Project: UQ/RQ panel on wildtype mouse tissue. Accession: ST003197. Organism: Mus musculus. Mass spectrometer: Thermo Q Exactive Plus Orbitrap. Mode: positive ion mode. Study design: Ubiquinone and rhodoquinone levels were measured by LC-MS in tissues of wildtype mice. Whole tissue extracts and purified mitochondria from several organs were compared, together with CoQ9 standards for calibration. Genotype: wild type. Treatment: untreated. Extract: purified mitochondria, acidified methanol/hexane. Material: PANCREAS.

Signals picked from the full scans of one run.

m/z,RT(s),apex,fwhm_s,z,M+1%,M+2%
684.557,271,1.4e6,2,1,51,61
689.508,271,5.9e5,2,1,44,107
740.499,271,3.1e5,3,-,-,-
832.666,271,2.9e5,5,-,-,-
836.648,271,2.8e5,4,-,-,-
776.570,271,2.3e5,2,1,60,-
614.484,271,2.2e5,3,-,-,-
796.686,271,2.2e5,3,1,49,-
717.423,271,1.7e5,2,-,-,-
893.581,271,1.6e5,2,-,-,-
677.492,271,1.4e5,3,-,-,-
749.507,271,1.3e5,4,1,65,34
784.568,271,1.2e5,6,-,-,-
766.662,271,1.2e5,7,1,42,-
760.586,272,1.1e7,4,1,47,26
788.617,272,6.1e6,4,1,47,14
734.570,272,5.9e6,4,1,44,11
617.514,272,2.8e6,2,1,43,-
634.541,272,2.8e6,2,1,45,11
679.525,272,2.3e6,2,-,-,-
810.585,272,2.2e6,4,1,53,-
639.494,272,1.3e6,4,1,45,-
828.695,272,1.3e6,3,1,55,-
786.599,272,1.1e6,4,1,51,-
674.575,272,9.6e5,2,1,49,13
900.744,272,8.5e5,4,1,59,20
835.593,272,6.5e5,4,-,-,-
834.593,272,6.2e5,3,-,-,-
830.632,272,6.1e5,4,1,61,-
812.616,272,5.0e5,4,1,42,-
665.500,272,4.9e5,2,-,-,-
814.652,272,4.8e5,4,-,-,-
657.527,272,4.1e5,4,-,-,-
730.569,272,3.9e5,4,1,55,-
746.600,272,3.6e5,4,1,49,38
782.554,272,3.2e5,5,-,-,-
838.639,272,3.1e5,4,1,63,-
774.600,272,2.9e5,4,1,54,-
744.565,272,2.9e5,5,1,57,-
815.666,272,2.8e5,3,-,-,-
